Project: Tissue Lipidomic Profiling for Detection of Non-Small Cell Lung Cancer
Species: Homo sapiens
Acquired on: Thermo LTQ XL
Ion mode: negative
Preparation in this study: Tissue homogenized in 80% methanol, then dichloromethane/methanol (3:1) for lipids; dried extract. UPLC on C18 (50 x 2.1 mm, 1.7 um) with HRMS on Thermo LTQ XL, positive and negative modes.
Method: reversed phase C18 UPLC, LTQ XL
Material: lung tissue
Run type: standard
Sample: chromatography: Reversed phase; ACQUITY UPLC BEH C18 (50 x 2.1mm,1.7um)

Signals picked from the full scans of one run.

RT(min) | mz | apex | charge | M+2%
1.03 | 577.0854 | 2.0e5 | 1 | -
1.03 | 144.9223 | 1.2e5 | - | -
1.03 | 645.0733 | 7.7e4 | - | -
1.13 | 146.0348 | 3.6e5 | - | -
1.13 | 248.8492 | 1.9e5 | - | -
1.20 | 112.9842 | 8.5e6 | - | -
1.20 | 246.8522 | 1.6e5 | - | -
1.24 | 116.9272 | 1.2e5 | - | -
1.35 | 271.2278 | 1.1e5 | - | -
1.35 | 112.9805 | 7.8e4 | - | -
1.42 | 651.1046 | 1.1e5 | - | -
1.42 | 117.0195 | 9.7e4 | - | -
1.42 | 719.0919 | 6.8e4 | - | -
1.56 | 112.9842 | 9.2e6 | - | -
1.63 | 142.0399 | 3.2e5 | - | -
1.63 | 158.9744 | 2.0e5 | - | -
1.63 | 519.3346 | 1.5e5 | - | -
1.63 | 698.9116 | 8.6e4 | - | -
1.63 | 197.0823 | 5.9e4 | - | -
1.66 | 112.9842 | 9.7e6 | - | -
1.66 | 134.0347 | 4.0e5 | - | -
1.70 | 313.2752 | 1.8e5 | - | -
1.74 | 112.9883 | 6.8e4 | - | -
1.88 | 146.0348 | 3.4e5 | - | -
1.91 | 115.9193 | 3.1e5 | - | -
1.91 | 117.0195 | 7.3e4 | - | -
1.95 | 134.8935 | 2.9e5 | - | -
1.95 | 212.9103 | 2.2e5 | - | -
1.95 | 116.9195 | 6.4e4 | - | -
1.98 | 224.8031 | 2.6e6 | - | -
1.98 | 132.8666 | 2.3e6 | - | -
1.98 | 226.8008 | 1.7e6 | - | -
1.98 | 231.9313 | 1.5e6 | - | -
1.98 | 134.8639 | 1.4e6 | - | -
1.98 | 206.9721 | 1.3e6 | - | -
1.98 | 178.9768 | 9.3e5 | - | -
1.98 | 136.8620 | 7.0e5 | - | -
1.98 | 249.9779 | 6.4e5 | - | -
1.98 | 235.9257 | 5.7e5 | - | -
1.98 | 210.8835 | 3.2e5 | - | -
1.98 | 228.7983 | 3.2e5 | - | -
1.98 | 212.8813 | 2.5e5 | - | -
1.98 | 162.8380 | 2.1e5 | - | -
1.98 | 265.1478 | 2.0e5 | - | -
1.98 | 246.9649 | 1.8e5 | - | -
1.98 | 256.9550 | 1.7e5 | - | -
1.98 | 274.9602 | 1.6e5 | - | -
1.98 | 302.8196 | 1.5e5 | - | -
1.98 | 325.1845 | 1.4e5 | - | -
1.98 | 274.0735 | 1.2e5 | - | -
1.98 | 205.9182 | 1.1e5 | - | -
1.98 | 299.9191 | 1.1e5 | - | -
1.98 | 166.9069 | 9.0e4 | - | -
1.98 | 180.9227 | 8.8e4 | - | -
2.04 | 134.0347 | 3.4e5 | - | -
2.08 | 112.9842 | 9.2e6 | - | -
2.10 | 117.0195 | 7.9e4 | - | -
2.20 | 112.9842 | 8.8e6 | - | -
2.20 | 142.0399 | 2.8e5 | 1 | -
2.22 | 134.0347 | 3.4e5 | - | -
2.24 | 144.0192 | 2.8e5 | - | -
2.24 | 279.8438 | 1.0e5 | - | -
2.31 | 134.0347 | 3.8e5 | - | -
2.31 | 117.0195 | 8.4e4 | - | -
2.37 | 109.0393 | 3.7e5 | - | -
2.37 | 142.0398 | 3.1e5 | - | -
2.37 | 698.9115 | 9.0e4 | - | -
2.39 | 140.0705 | 3.1e5 | - | -
2.39 | 547.3661 | 1.8e5 | 1 | -
2.39 | 723.5959 | 8.5e4 | - | -
2.39 | 118.9912 | 5.5e4 | - | -
2.41 | 112.9842 | 1.0e7 | - | -
2.41 | 117.0194 | 8.9e4 | - | -
2.41 | 457.2980 | 5.6e4 | - | -
2.43 | 162.8381 | 8.4e4 | - | -
2.53 | 140.0705 | 3.2e5 | - | -
2.53 | 142.0399 | 3.1e5 | 1 | -
2.53 | 341.3062 | 1.0e5 | - | -
2.57 | 117.0194 | 8.7e4 | - | -
2.63 | 144.0191 | 2.8e5 | - | -
2.63 | 189.9051 | 5.5e4 | - | -
2.73 | 134.0347 | 3.4e5 | - | -
2.80 | 117.0194 | 8.5e4 | - | -
2.82 | 112.9842 | 9.1e6 | - | -
2.92 | 257.8419 | 1.5e5 | - | -
2.96 | 112.9842 | 9.4e6 | - | -
2.96 | 126.9037 | 1.1e6 | - | -
2.96 | 134.0347 | 3.6e5 | - | -
2.96 | 146.0348 | 3.4e5 | - | -
2.96 | 187.9074 | 8.1e4 | - | -
3.04 | 117.0194 | 9.8e4 | - | -
3.08 | 116.0240 | 4.6e5 | - | -
3.10 | 112.9842 | 9.4e6 | - | -
3.12 | 134.0347 | 3.3e5 | - | -
3.14 | 142.0399 | 3.2e5 | - | -
3.14 | 247.8095 | 1.2e5 | - | -
3.18 | 255.8437 | 3.4e5 | - | -
3.18 | 313.7362 | 6.9e4 | - | -
3.18 | 315.7341 | 6.8e4 | - | -
3.20 | 128.0089 | 3.4e5 | - | -
